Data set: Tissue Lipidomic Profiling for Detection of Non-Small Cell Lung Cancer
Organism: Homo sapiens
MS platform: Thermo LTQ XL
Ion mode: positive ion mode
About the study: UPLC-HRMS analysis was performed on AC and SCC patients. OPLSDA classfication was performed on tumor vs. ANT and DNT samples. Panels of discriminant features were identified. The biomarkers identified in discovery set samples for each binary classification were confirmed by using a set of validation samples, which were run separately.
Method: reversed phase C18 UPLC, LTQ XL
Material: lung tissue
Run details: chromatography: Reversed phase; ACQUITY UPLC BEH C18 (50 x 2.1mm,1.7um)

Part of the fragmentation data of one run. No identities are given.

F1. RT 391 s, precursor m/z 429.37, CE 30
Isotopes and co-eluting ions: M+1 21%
peak 414.348 / 45
peak 411.362 / 285
peak 401.342 / 386
peak 359.295 / 29
peak 345.280 / 30
peak 317.247 / 70
peak 303.233 / 52
peak 289.215 / 39
peak 283.736 / 50
peak 233.153 / 47
peak 232.033 / 28
peak 219.138 / 125
peak 215.144 / 39
peak 205.122 / 173
peak 203.144 / 28
peak 201.127 / 50
peak 199.091 / 66
peak 197.159 / 70
peak 193.188 / 28
peak 191.106 / 83
peak 179.107 / 31
peak 175.112 / 81
peak 165.091 / 1000
peak 163.112 / 108
peak 149.096 / 44
peak 144.037 / 31
peak 137.987 / 27
peak 137.097 / 28

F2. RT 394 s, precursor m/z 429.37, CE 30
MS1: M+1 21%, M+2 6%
peak 420.282 / 41
peak 415.947 / 50
peak 412.898 / 36
peak 411.362 / 231
peak 401.342 / 418
peak 353.806 / 41
peak 353.432 / 41
peak 323.664 / 43
peak 310.811 / 35
peak 303.232 / 47
peak 294.169 / 49
peak 283.736 / 82
peak 261.190 / 39
peak 247.169 / 46
peak 242.770 / 38
peak 219.138 / 105
peak 205.122 / 208
peak 199.091 / 91
peak 197.158 / 105
peak 191.107 / 97
peak 189.833 / 40
peak 175.112 / 50
peak 175.040 / 45
peak 168.867 / 49
peak 165.091 / 1000
peak 163.111 / 194
peak 149.095 / 47
peak 148.908 / 40

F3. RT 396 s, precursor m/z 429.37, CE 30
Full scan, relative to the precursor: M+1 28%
peak 423.182 / 57
peak 413.323 / 62
peak 411.362 / 225
peak 401.341 / 433
peak 373.170 / 62
peak 333.160 / 62
peak 283.736 / 100
peak 233.155 / 70
peak 223.184 / 68
peak 221.040 / 65
peak 219.138 / 149
peak 205.122 / 248
peak 199.092 / 103
peak 197.159 / 183
peak 175.934 / 57
peak 175.112 / 132
peak 172.847 / 66
peak 165.091 / 1000
peak 164.952 / 54
peak 163.111 / 94
peak 126.984 / 55
peak 120.055 / 74
peak 110.902 / 55

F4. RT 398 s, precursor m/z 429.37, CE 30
peak 416.197 / 74
peak 416.086 / 69
peak 414.350 / 87
peak 411.363 / 240
peak 401.341 / 344
peak 373.786 / 96
peak 358.302 / 72
peak 287.944 / 70
peak 283.735 / 219
peak 251.778 / 79
peak 219.139 / 132
peak 205.123 / 288
peak 199.092 / 182
peak 197.152 / 240
peak 175.112 / 87
peak 170.025 / 70
peak 165.091 / 1000
peak 163.112 / 205
peak 161.197 / 61
peak 153.877 / 75

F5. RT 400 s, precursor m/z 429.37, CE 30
peak 421.741 / 53
peak 411.362 / 176
peak 401.342 / 374
peak 387.710 / 58
peak 343.780 / 58
peak 342.786 / 54
peak 309.965 / 56
peak 283.735 / 107
peak 283.026 / 51
peak 278.958 / 47
peak 205.123 / 144
peak 201.129 / 64
peak 199.093 / 132
peak 197.154 / 195
peak 175.112 / 83
peak 165.091 / 1000
peak 163.111 / 188
peak 161.884 / 64
peak 139.827 / 63
peak 132.832 / 49
peak 132.028 / 70
peak 123.881 / 56

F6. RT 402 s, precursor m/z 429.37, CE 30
peak 411.363 / 246
peak 401.341 / 319
peak 392.389 / 83
peak 361.903 / 72
peak 331.257 / 83
peak 326.955 / 72
peak 324.140 / 78
peak 283.735 / 162
peak 279.297 / 75
peak 254.770 / 71
peak 233.155 / 88
peak 224.172 / 66
peak 205.122 / 192
peak 199.093 / 144
peak 197.157 / 228
peak 190.961 / 71
peak 187.058 / 71
peak 165.091 / 1000
peak 163.111 / 171

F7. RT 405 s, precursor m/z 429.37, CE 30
peak 411.363 / 252
peak 401.342 / 375
peak 364.203 / 81
peak 344.685 / 75
peak 335.750 / 84
peak 328.226 / 80
peak 298.941 / 72
peak 283.736 / 117
peak 278.098 / 87
peak 276.068 / 79
peak 262.222 / 76
peak 252.775 / 79
peak 233.154 / 90
peak 219.136 / 99
peak 205.123 / 210
peak 201.126 / 100
peak 199.092 / 141
peak 197.158 / 249
peak 173.211 / 70
peak 172.146 / 99
peak 165.091 / 1000
peak 140.007 / 67
peak 115.099 / 77
peak 114.110 / 90
peak 107.961 / 83

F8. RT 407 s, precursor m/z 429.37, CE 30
peak 411.360 / 216
peak 401.341 / 483
peak 382.148 / 115
peak 322.917 / 105
peak 301.951 / 106
peak 283.735 / 304
peak 276.101 / 101
peak 265.768 / 96
peak 205.122 / 217
peak 199.095 / 226
peak 197.162 / 328
peak 183.151 / 109
peak 165.091 / 1000
peak 144.165 / 92
peak 127.120 / 94
peak 124.828 / 125

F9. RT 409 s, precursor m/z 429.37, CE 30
peak 420.321 / 238
peak 418.503 / 210
peak 411.363 / 314
peak 401.342 / 450
peak 399.726 / 223
peak 353.714 / 243
peak 314.054 / 232
peak 283.736 / 853
peak 278.885 / 240
peak 272.192 / 214
peak 238.191 / 322
peak 222.069 / 224
peak 206.786 / 227
peak 199.097 / 559
peak 198.218 / 226
peak 197.160 / 652
peak 165.091 / 1000
peak 130.011 / 245
peak 128.856 / 251
peak 106.974 / 225

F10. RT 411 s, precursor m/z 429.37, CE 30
peak 334.770 / 338
peak 304.162 / 389
peak 283.735 / 961
peak 280.065 / 346
peak 232.765 / 292
peak 210.110 / 326
peak 203.042 / 285
peak 199.094 / 793
peak 198.908 / 339
peak 197.159 / 1000
peak 167.031 / 349
peak 165.092 / 412
peak 163.983 / 291
peak 157.098 / 341
peak 148.917 / 334
peak 135.923 / 354
peak 131.034 / 340
peak 128.154 / 338
peak 126.023 / 442
peak 107.871 / 344

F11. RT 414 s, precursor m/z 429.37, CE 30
peak 399.219 / 267
peak 324.307 / 295
peak 320.783 / 313
peak 283.931 / 290
peak 283.735 / 584
peak 281.860 / 298
peak 261.749 / 349
peak 245.113 / 316
peak 244.173 / 341
peak 220.043 / 317
peak 216.781 / 328
peak 199.098 / 566
peak 197.162 / 1000
peak 161.802 / 314
peak 152.054 / 285
peak 150.006 / 275
peak 117.110 / 312

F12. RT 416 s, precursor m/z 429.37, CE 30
peak 424.229 / 326
peak 411.715 / 377
peak 405.140 / 347
peak 374.249 / 340
peak 367.391 / 339
peak 320.737 / 332
peak 283.736 / 642
peak 265.239 / 314
peak 199.101 / 689
peak 197.162 / 1000
peak 181.102 / 301
peak 164.001 / 359
peak 152.905 / 306

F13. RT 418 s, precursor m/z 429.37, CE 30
peak 399.731 / 244
peak 380.020 / 244
peak 378.679 / 241
peak 373.455 / 279
peak 364.857 / 254
peak 283.736 / 1000
peak 279.802 / 292
peak 272.944 / 257
peak 225.080 / 255
peak 224.096 / 248
peak 211.990 / 270
peak 208.946 / 243
peak 199.094 / 348
peak 197.157 / 799
peak 176.825 / 286
peak 169.810 / 289
peak 139.982 / 294
peak 133.066 / 235
peak 127.101 / 297
peak 118.065 / 282
peak 114.152 / 238

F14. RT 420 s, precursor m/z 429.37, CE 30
peak 324.868 / 285
peak 283.736 / 1000
peak 272.891 / 302
peak 270.187 / 292
peak 227.097 / 269
peak 200.919 / 329
peak 199.096 / 804
peak 197.157 / 961
peak 164.802 / 346
peak 129.922 / 292
peak 128.134 / 293
peak 105.975 / 281

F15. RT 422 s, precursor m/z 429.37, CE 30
peak 424.469 / 311
peak 412.140 / 327
peak 383.698 / 347
peak 337.916 / 311
peak 333.086 / 337
peak 284.115 / 307
peak 283.737 / 555
peak 279.202 / 285
peak 277.197 / 333
peak 265.114 / 322
peak 247.994 / 261
peak 247.851 / 321
peak 199.092 / 573
peak 197.160 / 1000
peak 190.956 / 410
peak 187.201 / 303
peak 173.030 / 289
peak 126.840 / 368
peak 121.936 / 344

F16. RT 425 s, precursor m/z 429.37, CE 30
peak 372.142 / 259
peak 352.285 / 282
peak 283.736 / 658
peak 228.820 / 290
peak 224.800 / 307
peak 218.783 / 257
peak 209.884 / 259
peak 206.800 / 246
peak 204.058 / 256
peak 201.158 / 293
peak 199.096 / 587
peak 197.163 / 1000
peak 195.044 / 254
peak 190.873 / 269
peak 176.877 / 243
peak 160.913 / 258
peak 139.965 / 296
peak 136.901 / 302
peak 124.099 / 269
peak 121.061 / 286
peak 117.102 / 304
peak 111.979 / 260

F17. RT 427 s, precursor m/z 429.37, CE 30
peak 401.666 / 359
peak 315.765 / 308
peak 299.241 / 308
peak 298.258 / 380
peak 296.955 / 332
peak 283.734 / 703
peak 238.289 / 354
peak 218.072 / 367
peak 199.101 / 427
peak 199.091 / 593
peak 197.161 / 1000
peak 191.208 / 327
peak 171.959 / 297
peak 154.198 / 321
peak 142.994 / 362
peak 118.892 / 297

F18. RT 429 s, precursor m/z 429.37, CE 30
peak 380.116 / 321
peak 303.728 / 314
peak 288.721 / 354
peak 283.736 / 908
peak 278.933 / 415
peak 278.829 / 286
peak 262.324 / 342
peak 199.089 / 753
peak 197.163 / 1000
peak 197.084 / 365
peak 164.941 / 326
peak 153.121 / 301

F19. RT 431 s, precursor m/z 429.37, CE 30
peak 334.731 / 355
peak 334.339 / 308
peak 283.736 / 1000
peak 279.838 / 337
peak 248.303 / 319
peak 235.979 / 288
peak 233.110 / 359
peak 203.849 / 316
peak 199.094 / 796
peak 197.158 / 873
peak 164.929 / 305
peak 142.817 / 324
peak 135.095 / 340
peak 108.119 / 286
peak 108.094 / 333

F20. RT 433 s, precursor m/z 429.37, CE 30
peak 412.317 / 285
peak 402.367 / 240
peak 283.736 / 777
peak 278.933 / 272
peak 268.760 / 259
peak 245.160 / 314
peak 235.086 / 266
peak 199.094 / 573
peak 197.157 / 1000
peak 189.042 / 266
peak 170.066 / 265
peak 156.120 / 276
peak 129.132 / 285

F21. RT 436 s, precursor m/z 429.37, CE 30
peak 413.009 / 340
peak 344.102 / 235
peak 329.137 / 277
peak 283.736 / 1000
peak 276.011 / 307
peak 270.821 / 266
peak 241.779 / 302
peak 237.860 / 308
peak 214.154 / 285
peak 199.093 / 521
peak 197.154 / 906
peak 194.926 / 316
peak 158.948 / 273
peak 151.955 / 265
peak 151.822 / 254
peak 148.862 / 272
peak 126.098 / 265
peak 110.915 / 268

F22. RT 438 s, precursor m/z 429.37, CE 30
peak 421.479 / 236
peak 418.418 / 267
peak 386.712 / 271
peak 368.305 / 265
peak 285.094 / 340
peak 283.736 / 1000
peak 278.225 / 300
peak 275.944 / 265
peak 199.092 / 666
peak 197.159 / 900
peak 180.832 / 256
peak 142.165 / 264
peak 130.898 / 296

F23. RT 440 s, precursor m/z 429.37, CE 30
peak 385.734 / 395
peak 283.736 / 888
peak 240.154 / 346
peak 199.095 / 605
peak 197.160 / 1000
peak 172.818 / 344
peak 164.022 / 328
peak 147.169 / 326

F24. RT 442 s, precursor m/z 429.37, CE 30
peak 368.971 / 351
peak 311.878 / 305
peak 289.103 / 422
peak 283.735 / 645
peak 269.701 / 320
peak 265.239 / 390
peak 245.898 / 338
peak 220.902 / 328
peak 199.096 / 820
peak 197.156 / 1000
peak 189.814 / 373
peak 171.811 / 348
peak 171.080 / 396
peak 143.897 / 352
peak 128.126 / 358

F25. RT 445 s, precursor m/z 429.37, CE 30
peak 322.917 / 262
peak 311.707 / 270
peak 305.142 / 290
peak 300.879 / 332
peak 283.735 / 404
peak 213.241 / 241
peak 199.094 / 526
peak 197.165 / 1000
peak 188.025 / 280
peak 172.853 / 258
peak 105.897 / 258

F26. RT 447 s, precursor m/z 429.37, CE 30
peak 308.848 / 323
peak 283.736 / 762
peak 281.982 / 245
peak 221.056 / 318
peak 199.092 / 840
peak 197.162 / 1000
peak 192.024 / 291
peak 161.085 / 307
peak 148.947 / 346
peak 117.132 / 279
peak 108.120 / 276

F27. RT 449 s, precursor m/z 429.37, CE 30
peak 416.407 / 265
peak 416.376 / 272
peak 382.846 / 281
peak 283.736 / 494
peak 223.100 / 326
peak 199.095 / 451
peak 197.160 / 1000
peak 188.851 / 286
peak 185.861 / 363
peak 157.878 / 256
peak 131.138 / 286

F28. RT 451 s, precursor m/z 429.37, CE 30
peak 344.102 / 348
peak 337.691 / 368
peak 294.822 / 406
peak 283.735 / 491
peak 273.339 / 302
peak 273.331 / 315
peak 201.179 / 365
peak 199.090 / 542
peak 197.164 / 1000

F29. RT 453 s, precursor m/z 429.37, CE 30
peak 422.688 / 415
peak 415.082 / 401
peak 391.356 / 437
peak 373.852 / 410
peak 356.114 / 416
peak 338.076 / 375
peak 329.807 / 386
peak 297.801 / 360
peak 289.095 / 391
peak 283.736 / 877
peak 281.759 / 444
peak 199.091 / 1000
peak 197.165 / 944
peak 172.069 / 431
peak 156.053 / 396
peak 146.870 / 486
peak 112.065 / 377

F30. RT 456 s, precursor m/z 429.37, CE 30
peak 420.470 / 290
peak 357.404 / 290
peak 320.019 / 281
peak 311.060 / 303
peak 283.735 / 1000
peak 280.207 / 315
peak 252.236 / 355
peak 228.273 / 292
peak 224.192 / 315
peak 209.144 / 321
peak 199.090 / 701
peak 197.172 / 864
peak 193.886 / 274
peak 190.949 / 295
peak 136.090 / 362
peak 108.922 / 299

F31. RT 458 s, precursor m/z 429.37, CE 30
peak 423.681 / 360
peak 395.025 / 346
peak 339.039 / 302
peak 338.412 / 283
peak 315.660 / 360
peak 302.040 / 362
peak 283.734 / 769
peak 282.117 / 324
peak 231.206 / 292
peak 224.980 / 356
peak 201.022 / 286
peak 199.098 / 729
peak 199.015 / 287
peak 197.166 / 1000
peak 171.885 / 289
peak 161.828 / 323
peak 130.859 / 316
peak 123.012 / 322
peak 120.097 / 321
peak 112.142 / 358

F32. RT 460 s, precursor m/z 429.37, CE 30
peak 399.910 / 281
peak 359.126 / 308
peak 331.803 / 271
peak 283.736 / 1000
peak 209.811 / 269
peak 199.091 / 588
peak 198.926 / 283
peak 197.164 / 895
peak 173.931 / 312
peak 167.101 / 292
peak 126.017 / 282
peak 115.004 / 276
peak 114.028 / 296
peak 113.033 / 288

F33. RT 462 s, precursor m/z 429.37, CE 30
peak 405.444 / 326
peak 398.299 / 295
peak 397.005 / 284
peak 369.430 / 286
peak 292.877 / 268
peak 283.736 / 479
peak 220.992 / 330
peak 199.093 / 1000
peak 197.166 / 939
peak 115.135 / 316
peak 111.056 / 281
peak 107.118 / 273
peak 107.008 / 309

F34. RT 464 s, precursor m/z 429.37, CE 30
peak 373.324 / 343
peak 310.080 / 344
peak 283.737 / 787
peak 236.751 / 348
peak 234.889 / 367
peak 234.175 / 413
peak 204.858 / 345
peak 203.234 / 331
peak 199.092 / 521
peak 197.168 / 1000
peak 190.783 / 362
peak 153.987 / 360
peak 153.164 / 348
peak 151.833 / 396
peak 139.963 / 291
peak 126.911 / 364

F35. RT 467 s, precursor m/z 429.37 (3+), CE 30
peak 339.697 / 330
peak 310.874 / 258
peak 308.182 / 309
peak 273.487 / 460
peak 239.540 / 291
peak 233.201 / 277
peak 231.720 / 288
peak 219.349 / 309
peak 215.129 / 333
peak 208.900 / 288
peak 200.019 / 356
peak 199.097 / 687
peak 197.166 / 1000
peak 196.834 / 285
peak 191.600 / 269
peak 175.320 / 263
peak 172.086 / 308
peak 163.865 / 323
peak 149.645 / 288
peak 146.733 / 280
peak 122.284 / 308

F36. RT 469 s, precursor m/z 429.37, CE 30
peak 414.394 / 363
peak 413.006 / 375
peak 404.082 / 275
peak 385.108 / 338
peak 303.125 / 301
peak 283.736 / 547
peak 259.189 / 346
peak 210.845 / 373
peak 199.094 / 635
peak 197.165 / 1000
peak 130.953 / 294
peak 130.043 / 362

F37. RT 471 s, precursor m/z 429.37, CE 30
peak 413.938 / 256
peak 396.657 / 217
peak 356.314 / 236
peak 326.935 / 253
peak 285.208 / 232
peak 283.735 / 1000
peak 280.097 / 218
peak 208.975 / 254
peak 199.092 / 510
peak 197.165 / 799
peak 143.923 / 226
peak 133.116 / 229

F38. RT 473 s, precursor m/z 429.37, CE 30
peak 420.108 / 305
peak 352.986 / 268
peak 333.072 / 247
peak 314.294 / 284
peak 307.100 / 300
peak 296.310 / 342
peak 279.694 / 331
peak 279.168 / 282
peak 249.028 / 341
peak 199.095 / 614
peak 197.164 / 1000
peak 165.948 / 332
peak 161.004 / 267
peak 133.975 / 360
peak 115.114 / 279
peak 110.035 / 249

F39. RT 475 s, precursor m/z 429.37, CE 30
peak 424.910 / 305
peak 408.107 / 311
peak 399.831 / 345
peak 336.862 / 317
peak 321.923 / 306
peak 310.001 / 333
peak 283.735 / 813
peak 204.159 / 329
peak 199.091 / 668
peak 197.167 / 1000
peak 196.008 / 307
peak 174.798 / 337
peak 172.163 / 337
peak 106.963 / 281

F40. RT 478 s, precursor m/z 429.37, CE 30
peak 349.792 / 295
peak 344.255 / 299
peak 342.078 / 270
peak 316.997 / 269
peak 314.069 / 302
peak 308.885 / 299
peak 305.176 / 287
peak 288.122 / 407
peak 283.736 / 575
peak 256.923 / 317
peak 221.165 / 322
peak 199.092 / 670
peak 197.166 / 1000
peak 166.793 / 291
peak 133.999 / 261
peak 115.054 / 248
peak 107.880 / 351

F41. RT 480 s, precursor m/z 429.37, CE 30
peak 427.475 / 416
peak 391.961 / 366
peak 376.344 / 391
peak 372.941 / 351
peak 286.318 / 336
peak 285.831 / 312
peak 285.265 / 300
peak 283.737 / 754
peak 281.107 / 332
peak 269.048 / 407
peak 257.926 / 292
peak 199.093 / 759
peak 197.166 / 1000
peak 194.186 / 306
peak 131.118 / 296
peak 128.019 / 350
peak 116.922 / 346
peak 116.863 / 319
